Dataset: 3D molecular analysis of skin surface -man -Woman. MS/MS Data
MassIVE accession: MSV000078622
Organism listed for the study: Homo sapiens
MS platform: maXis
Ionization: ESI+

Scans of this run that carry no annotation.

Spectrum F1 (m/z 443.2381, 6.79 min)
95.0862 810
107.0829 758
143.9699 878
144.0797 999
161.0722 861
237.1790 861
251.0867 792
254.1390 775
294.8651 913
385.1956 775
406.3548 810
425.3499 810
440.2134 792
441.3269 896

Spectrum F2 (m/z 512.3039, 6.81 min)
169.1991 183
177.1157 186
221.1357 261
228.1153 180
327.1970 227
349.1977 173
351.2312 173
355.1846 237
385.1711 193
388.7297 186
451.3661 237
452.3589 234
472.2208 217
495.3862 999

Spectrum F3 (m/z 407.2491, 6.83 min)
113.1344 190
117.0112 168
119.0045 183
127.1506 175
133.0851 319
161.1580 179
177.1092 311
195.0996 186
213.2204 168
239.1497 999
240.1488 287
257.2588 215
306.1773 218
357.0247 179

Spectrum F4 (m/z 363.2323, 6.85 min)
97.0076 212
121.1067 217
133.0854 467
177.1125 372
195.1244 976
239.0123 240
281.2440 999
282.2508 288
283.2568 269
314.2357 207
320.1869 288
320.2901 250
360.3578 245
361.3665 292

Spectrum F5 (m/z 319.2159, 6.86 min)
127.1485 291
133.0845 134
151.0980 999
169.1966 350
194.9746 373
212.1234 231
221.1508 350
253.2198 239
275.0573 149
283.1530 246
315.9596 97
317.0891 298
317.1777 253

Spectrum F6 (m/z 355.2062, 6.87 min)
155.0401 461
210.1109 636
231.1766 680
256.9547 461
267.1995 549
295.2891 604
296.2923 604
313.2960 439
330.6916 516
331.3051 461
331.3325 494
340.3582 516
353.1785 692
353.3569 999

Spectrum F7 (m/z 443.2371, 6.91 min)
95.0845 769
142.9402 999
151.0492 661
231.9367 722
256.2597 938
257.2610 799
265.2544 738
283.2536 722
332.9719 676
336.0804 753
351.2129 845
415.7723 753
423.3503 676
437.7659 907

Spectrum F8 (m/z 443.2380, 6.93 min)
99.0531 746
173.0786 731
255.0857 955
271.1964 716
309.2831 820
358.0942 731
371.3352 820
373.1398 686
387.2447 761
432.1507 686
439.0623 999
440.2506 776
440.3131 701
441.3007 686

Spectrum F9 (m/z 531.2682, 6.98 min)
108.0863 843
158.0007 623
208.1282 662
221.1156 701
228.1668 843
265.1478 701
312.2894 999
389.4606 636
406.7767 817
503.2476 843
520.8188 714
528.9803 765
529.3054 752
529.3489 921

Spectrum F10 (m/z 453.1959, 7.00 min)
188.1057 837
265.1669 749
377.3222 749
415.8778 764
423.2684 910
429.2715 793
433.2970 749
437.2372 823
437.3413 749
442.8104 764
443.3047 881
450.7819 793
451.3384 823
451.3730 999

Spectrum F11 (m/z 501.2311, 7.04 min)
133.0823 428
190.0568 535
232.1246 598
269.1729 455
421.1997 999
421.2521 713
426.2583 428
453.2867 598
456.2617 446
480.2818 517
485.2798 580
499.3132 643
499.3712 643
501.2380 482

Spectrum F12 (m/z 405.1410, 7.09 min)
78.9289 134
121.1003 118
149.0284 96
189.0049 93
228.0194 89
251.1815 89
271.9867 93
313.3018 105
325.2715 999
326.2773 269
364.9354 91
367.1704 89
378.3345 105
402.3560 182

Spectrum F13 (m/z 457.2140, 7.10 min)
147.1225 505
220.1252 483
221.1353 584
341.1674 561
352.2618 494
352.3403 539
377.1762 550
387.3738 573
416.4424 517
419.2493 606
419.3797 550
437.3166 517
440.3766 718
455.3258 999

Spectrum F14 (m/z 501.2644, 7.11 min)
171.1178 298
177.0996 344
215.1808 331
251.1309 337
287.1793 284
300.3036 344
317.2169 304
393.2240 331
421.1926 542
439.9965 331
481.3730 298
484.3160 331
498.3553 510
499.3813 999

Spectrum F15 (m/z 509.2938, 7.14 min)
133.0863 459
177.1125 999
207.1673 273
221.1412 284
223.1442 268
227.2326 448
271.2690 437
327.2055 415
449.8190 300
452.2620 289
465.2111 262
499.3170 371
507.3204 502
507.3629 540

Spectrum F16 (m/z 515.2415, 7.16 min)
131.0561 216
143.9749 314
145.1018 277
145.9060 211
188.1004 216
258.2006 220
275.1567 206
329.2206 244
339.2294 211
427.2183 258
453.1220 244
471.3225 263
477.4038 244
513.3559 999

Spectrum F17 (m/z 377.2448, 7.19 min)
133.0847 440
134.0879 139
175.1164 147
177.1118 397
195.1251 999
255.2352 185
271.2654 147
299.8558 158
316.2894 158
321.1890 162
375.1186 147
375.2548 197
375.3191 170
377.2394 359

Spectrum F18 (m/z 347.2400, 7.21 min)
134.0915 999
141.1662 734
151.1013 624
152.1006 703
197.2241 749
255.0509 515
290.2977 890
297.1121 749
327.1586 749
333.3078 952
336.1248 781
345.0850 624
345.1562 609
345.2493 624

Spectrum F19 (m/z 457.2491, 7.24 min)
139.0483 403
144.8885 513
163.0791 449
245.2277 403
360.7353 394
382.2769 431
414.2200 367
423.3835 614
439.2750 403
439.3626 385
440.3477 440
447.1643 376
455.1949 476
455.3269 999

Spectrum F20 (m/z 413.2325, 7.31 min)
111.1116 403
217.1445 442
247.9999 403
295.2557 423
301.1219 509
338.7789 451
341.1126 548
341.2375 519
355.8609 432
367.2051 519
385.3987 471
396.3167 403
411.3135 999
411.3515 490

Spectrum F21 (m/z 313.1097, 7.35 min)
97.9668 132
107.0873 141
135.0460 124
149.0723 130
150.0678 130
161.1000 281
163.1504 138
172.8956 152
177.0587 301
181.0521 121
201.0210 130
223.1030 141
278.1394 132
311.1661 999

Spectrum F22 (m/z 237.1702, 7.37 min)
95.0847 466
97.0647 362
101.9943 390
109.1026 419
116.0619 400
121.1034 619
127.1128 542
128.9865 381
149.1330 428
163.1451 514
179.0625 466
219.2115 999
220.2177 780
235.1837 438

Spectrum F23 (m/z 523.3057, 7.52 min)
133.0842 496
177.1107 328
177.1395 379
197.2184 313
219.1314 335
242.2542 313
265.1672 328
283.2628 999
285.2824 357
305.1724 394
327.2071 350
329.3145 357
353.2114 343
457.3522 510

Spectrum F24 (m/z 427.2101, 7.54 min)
139.9956 591
249.9560 565
255.8999 591
298.3170 657
309.2814 644
311.2971 947
324.3215 999
340.2343 657
396.1142 591
410.3988 618
417.2346 591
420.8236 578
424.2764 591
425.2863 644

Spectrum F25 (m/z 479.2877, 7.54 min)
133.0879 518
175.0293 269
177.1102 445
179.1289 285
192.1147 264
230.9195 254
283.1754 606
293.1696 264
330.2214 300
339.2878 368
348.7817 264
369.3031 259
437.2457 310
479.2882 999

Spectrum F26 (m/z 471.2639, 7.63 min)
104.0446 754
125.0569 531
135.0134 606
184.9963 500
266.1047 457
371.1628 478
431.2750 531
435.2634 478
467.7951 521
467.8253 468
468.3122 850
468.8201 999
469.3076 521
469.3914 521

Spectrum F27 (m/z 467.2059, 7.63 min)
143.0689 441
145.0994 419
173.0996 382
287.1999 389
351.7058 375
393.2363 389
403.2882 441
410.7481 433
424.2153 331
435.2551 375
456.3188 397
462.2632 455
464.3065 367
465.3182 999

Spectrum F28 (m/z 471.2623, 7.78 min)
130.0896 624
135.0064 721
261.0803 583
311.3008 555
333.1756 555
334.2081 721
342.4148 708
375.2148 860
440.9283 610
455.9776 610
469.2957 694
469.3286 597
469.3714 597
469.3895 999

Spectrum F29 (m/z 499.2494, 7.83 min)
95.0479 183
147.1517 145
247.7557 158
292.0705 155
323.2397 217
336.1687 158
362.2379 152
396.0000 155
408.2033 162
431.1629 196
450.7491 162
482.2913 165
496.3506 310
497.3574 999

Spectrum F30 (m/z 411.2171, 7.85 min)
230.2521 618
231.0803 490
239.8259 536
255.9704 545
291.2141 382
293.3576 372
315.9216 390
342.0655 372
345.1939 409
354.3086 400
368.1976 427
394.4062 999
396.4123 418
411.2150 663
